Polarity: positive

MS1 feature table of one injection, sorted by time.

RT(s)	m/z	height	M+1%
955	625.603	2.6e1	-
955	273.160	2.2e1	-
956	642.543	5.0e1	-
956	649.593	3.4e1	-
956	809.497	2.7e1	-
956	506.447	2.6e1	-
956	496.447	2.6e1	-
956	861.415	2.0e1	-
956	559.464	1.8e1	-
956	630.545	6.1e1	-
956	612.429	4.8e1	-
956	678.632	4.4e1	-
956	182.965	4.2e1	-
956	605.533	4.2e1	-
956	619.548	4.0e1	-
956	633.563	3.4e1	-
956	496.460	3.4e1	-
956	520.457	3.1e1	-
956	158.968	1.7e1	-
957	590.528	7.7e1	-
957	593.542	5.7e1	-
957	611.434	5.6e1	-
957	589.498	3.8e1	-
957	569.539	3.5e1	-
957	141.964	3.3e1	-
957	142.994	1.9e1	-
957	508.455	3.7e1	-
957	653.628	3.0e1	-
957	556.526	3.0e1	-
957	629.535	3.0e1	-
957	413.239	3.0e1	-
957	100.016	1.9e1	-
958	634.579	7.1e1	-
958	622.581	7.1e1	-
958	554.522	6.8e1	-
958	636.586	6.6e1	58
958	542.525	2.9e1	-
958	561.482	2.7e1	-
958	427.280	2.5e1	-
958	588.510	5.2e1	-
958	591.530	4.1e1	-
958	589.506	4.1e1	-
958	688.623	3.3e1	-
958	670.584	2.8e1	-
958	712.622	2.1e1	-
958	226.948	1.8e1	-
958	736.681	1.7e1	-
959	650.600	6.5e1	-
959	616.532	5.7e1	-
959	184.984	5.0e1	-
959	937.504	3.2e1	-
959	698.614	2.9e1	-
959	704.651	2.9e1	-
959	601.496	2.8e1	-
959	338.327	2.6e1	-
959	649.365	2.4e1	-
959	523.483	2.1e1	-
959	646.576	6.2e1	-
959	633.378	4.1e1	-
959	692.658	3.8e1	-
959	546.465	3.5e1	-
959	686.596	3.4e1	-
959	556.544	3.0e1	-
959	718.667	3.0e1	-
959	542.536	2.6e1	-
959	938.520	1.7e1	-
960	565.508	4.2e1	-
960	228.189	4.0e1	-
960	661.598	3.5e1	-
960	186.976	2.5e1	-
960	710.603	1.9e1	-
960	536.480	5.7e1	-
960	421.232	4.4e1	-
960	577.515	4.1e1	-
960	635.569	3.9e1	-
960	284.177	3.6e1	-
960	672.587	3.4e1	-
960	714.618	3.3e1	-
960	689.617	1.7e1	-
961	332.280	6.9e1	-
961	144.985	6.6e1	-
961	311.565	5.2e1	-
961	397.277	4.8e1	-
961	310.721	4.2e1	-
961	556.435	1.5e1	-
962	690.635	5.2e1	-
962	621.578	4.8e1	-
962	410.217	2.0e1	-
962	518.444	1.8e1	-
962	540.505	5.5e1	-
962	602.522	5.5e1	-
962	567.523	4.9e1	-
962	630.556	4.8e1	-
962	310.933	3.1e1	-
962	657.553	2.1e1	-
962	492.430	1.5e1	-
963	512.480	4.1e1	-
963	686.614	3.9e1	-
963	200.163	3.6e1	-
963	647.572	3.6e1	-
963	641.546	3.5e1	-
963	572.488	3.2e1	-
963	611.586	3.1e1	-
963	561.461	2.6e1	-
963	706.679	2.5e1	-
963	671.574	2.4e1	-
963	484.446	2.8e1	-
963	482.446	2.3e1	-
963	685.593	1.6e1	-
964	622.588	6.9e1	-
964	596.560	6.1e1	-
964	674.605	5.0e1	-
964	563.491	3.5e1	-
964	549.490	2.6e1	-
964	636.599	7.3e1	58
964	662.600	5.7e1	-
964	510.470	4.4e1	-
964	678.633	4.2e1	-
964	560.484	4.0e1	-
964	223.982	3.1e1	-
964	485.309	2.1e1	-
964	728.652	2.1e1	-
964	839.436	2.0e1	-
965	811.434	7.9e1	58
965	622.579	7.1e1	-
965	593.537	5.1e1	-
965	688.613	4.1e1	-
965	614.514	3.8e1	-
965	665.629	2.9e1	-
965	338.330	2.5e1	-
965	525.481	2.4e1	-
965	660.601	5.1e1	-
965	532.442	2.8e1	-
966	666.632	5.2e1	-
966	565.504	3.8e1	-
966	742.649	2.2e1	-
966	301.134	2.0e1	-
966	112.520	1.9e1	-
966	136.022	1.5e1	-
966	624.602	5.0e1	-
966	600.501	4.0e1	-
966	520.452	3.7e1	-
966	637.590	3.5e1	-
966	623.580	3.0e1	-
966	804.469	2.2e1	-
966	497.445	1.7e1	-
967	615.532	3.2e1	-
967	223.987	2.4e1	-
967	553.512	4.0e1	-
967	639.614	2.7e1	-
968	630.544	6.0e1	-
968	662.613	5.6e1	-
968	664.616	5.5e1	-
968	579.519	4.7e1	-
968	692.657	3.8e1	-
968	546.460	3.6e1	-
968	704.648	3.2e1	-
968	684.593	3.1e1	-
968	659.582	2.8e1	-
968	145.959	2.2e1	-
968	186.979	2.1e1	-
968	226.953	2.0e1	-
968	492.421	1.8e1	-
968	550.495	7.0e1	-
968	634.574	6.7e1	-
968	591.515	4.5e1	-
968	651.608	3.7e1	-
968	563.496	3.6e1	-
968	512.488	3.4e1	-
968	496.443	2.8e1	-
969	582.555	7.3e1	48
969	660.588	6.0e1	-
969	644.565	4.5e1	-
969	577.506	4.1e1	-
969	628.535	4.1e1	-
969	679.635	3.2e1	-
969	273.154	3.1e1	-
969	611.576	2.6e1	-
969	616.537	6.3e1	-
969	548.479	5.8e1	-
969	633.566	4.2e1	-
969	510.475	3.7e1	-
969	645.567	3.5e1	-
969	542.538	2.6e1	-
969	573.470	2.2e1	-
969	715.628	1.6e1	-
970	604.537	8.4e1	62
970	602.520	5.7e1	58
970	588.513	5.6e1	-
970	524.484	5.1e1	-
970	565.515	4.4e1	-
970	681.622	2.8e1	-
970	494.432	2.6e1	-
970	527.494	2.5e1	-
970	558.464	2.2e1	-
970	533.470	1.9e1	-
970	590.522	7.2e1	-
970	646.572	6.3e1	-
970	268.221	5.3e1	-
970	512.481	3.5e1	-
970	589.495	3.2e1	-
970	498.466	3.0e1	-
970	583.566	2.4e1	-
970	158.966	2.2e1	-
970	617.372	2.2e1	-
970	228.187	2.0e1	-
971	620.554	7.7e1	-
971	562.493	7.1e1	-
971	250.172	6.9e1	-
971	301.280	4.6e1	-
971	600.518	3.7e1	-
971	625.608	2.9e1	-
971	716.637	2.8e1	-
971	626.615	2.6e1	-
971	254.239	2.0e1	-
971	573.358	1.7e1	-
971	497.451	1.5e1	-
971	568.546	7.9e1	-
971	250.175	5.0e1	-
971	555.526	3.3e1	-
971	718.656	2.9e1	-
971	229.134	2.0e1	-
972	619.550	4.3e1	-
972	692.648	3.8e1	-
972	143.960	3.4e1	-
972	523.472	2.9e1	-
972	703.617	2.3e1	-
972	641.544	2.1e1	-
972	145.954	1.5e1	-
972	636.594	6.5e1	-
972	139.992	5.0e1	-
972	103.959	2.4e1	-
973	630.554	5.6e1	-
973	662.595	5.1e1	-
973	184.983	3.8e1	-
973	656.558	3.6e1	-
973	597.566	3.0e1	-
973	647.582	2.8e1	-
973	721.679	2.0e1	-
973	129.994	1.9e1	-
973	562.830	1.7e1	-
973	624.594	5.7e1	51
973	581.540	5.3e1	-
973	551.492	4.0e1	-
973	623.588	3.8e1	-
973	508.455	3.5e1	-
973	700.609	3.4e1	-
973	540.321	3.0e1	-
973	532.442	2.8e1	-
973	569.406	1.8e1	-
974	595.551	5.3e1	-
974	690.624	4.5e1	-
974	666.633	3.4e1	-
974	663.610	3.4e1	-
974	215.118	2.4e1	-
974	708.680	1.9e1	-
974	646.580	6.2e1	-
974	674.611	5.5e1	-
974	541.531	1.9e1	-
975	634.106	6.2e1	-
975	676.628	4.1e1	-
975	603.515	4.1e1	-
975	652.631	3.6e1	-
975	714.621	3.0e1	-
975	229.139	2.6e1	-
975	542.528	2.5e1	-
975	658.574	4.5e1	-
975	631.545	3.7e1	-
975	651.607	3.6e1	-
975	667.638	1.8e1	-
976	596.569	7.1e1	-
976	635.100	6.8e1	-
976	605.531	5.0e1	-
976	678.634	4.6e1	-
976	628.520	4.3e1	-
976	688.615	4.2e1	-
976	338.326	3.8e1	-
976	520.446	3.3e1	-
976	642.538	3.1e1	-
976	643.555	2.4e1	-
976	534.458	3.7e1	-
976	518.310	3.7e1	-
976	413.255	3.4e1	-
976	692.655	3.3e1	-
976	427.275	2.7e1	-
976	584.577	2.4e1	-
976	310.303	2.0e1	-
977	592.535	8.0e1	-
977	610.583	6.3e1	-
977	644.558	5.6e1	-
977	616.529	5.3e1	-
977	146.984	3.7e1	-
977	704.654	3.4e1	-
977	508.449	3.3e1	-
977	653.624	3.1e1	-
977	575.476	2.5e1	-
977	182.193	2.2e1	-
977	538.492	5.8e1	-
977	548.482	4.8e1	-
977	674.608	4.6e1	-
977	702.637	4.0e1	-
977	659.571	3.1e1	-
977	728.655	2.4e1	-
977	720.682	2.3e1	-
977	478.406	1.5e1	-
978	144.986	6.8e1	-
978	184.987	3.6e1	-
978	273.163	3.4e1	-
978	598.580	3.3e1	-
978	718.644	3.2e1	-
978	569.541	3.1e1	-
978	629.544	2.9e1	-
978	229.133	2.8e1	-
978	143.961	2.7e1	-
978	556.543	2.6e1	-
978	591.513	4.6e1	-
978	540.504	4.2e1	-
978	319.283	3.4e1	-
978	682.571	2.2e1	-
978	506.432	2.1e1	-
978	112.523	1.5e1	-
979	594.553	7.9e1	-
979	607.248	6.9e1	-
979	681.657	2.5e1	-
979	564.510	7.2e1	59
979	590.517	7.0e1	-
979	576.511	6.6e1	-
979	648.591	6.4e1	-
979	538.499	6.1e1	-
979	567.532	4.2e1	-
979	623.576	3.8e1	-
979	535.453	3.1e1	-
979	708.650	2.7e1	-
979	561.464	2.4e1	-
980	144.984	7.0e1	-
980	622.585	6.8e1	-
980	690.633	4.2e1	-
980	649.582	3.9e1	-
980	637.592	3.8e1	-
980	689.616	2.4e1	-
980	665.615	2.4e1	-
980	669.573	2.4e1	-
981	624.582	6.0e1	-
981	678.620	5.3e1	-
981	630.544	5.1e1	-
981	586.501	3.3e1	-
981	617.545	3.1e1	-
981	601.511	2.8e1	-
981	496.455	2.5e1	-
981	627.149	2.3e1	-
981	618.548	7.9e1	-
981	582.552	6.8e1	-
981	522.470	4.1e1	-
981	569.550	2.9e1	-
981	716.648	2.5e1	-
981	720.692	2.2e1	-
981	518.422	1.7e1	-
982	550.494	6.8e1	-
982	562.493	5.4e1	-
982	215.119	3.3e1	-
982	100.514	2.6e1	-
982	513.493	1.8e1	-
982	664.623	5.9e1	-
982	623.590	3.8e1	-
982	684.588	3.3e1	-
982	637.574	3.1e1	-
982	158.966	3.1e1	-
982	640.160	2.7e1	-
982	427.274	2.2e1	-
982	679.557	2.0e1	-
982	699.600	1.7e1	-
982	746.670	1.6e1	-
983	524.483	5.5e1	-
983	652.628	4.5e1	-
983	574.485	4.1e1	-
983	704.628	3.9e1	-
983	413.252	3.3e1	-
983	693.640	2.9e1	-
983	561.477	2.4e1	-
983	170.101	1.6e1	-
983	590.524	7.1e1	-
983	568.534	7.0e1	-
983	636.598	6.6e1	-
983	650.607	5.9e1	-
983	581.533	5.6e1	-
983	638.607	5.4e1	-
983	616.533	4.9e1	-
983	567.529	4.2e1	-
983	633.554	3.3e1	-
983	139.991	3.1e1	-
983	728.671	1.9e1	-
983	507.435	1.8e1	-
984	578.521	7.8e1	-
984	568.544	6.3e1	-
984	630.552	5.3e1	-
984	512.485	4.3e1	-
984	631.542	3.7e1	-
984	641.522	2.2e1	-
984	430.892	1.6e1	-
984	832.578	1.6e1	-
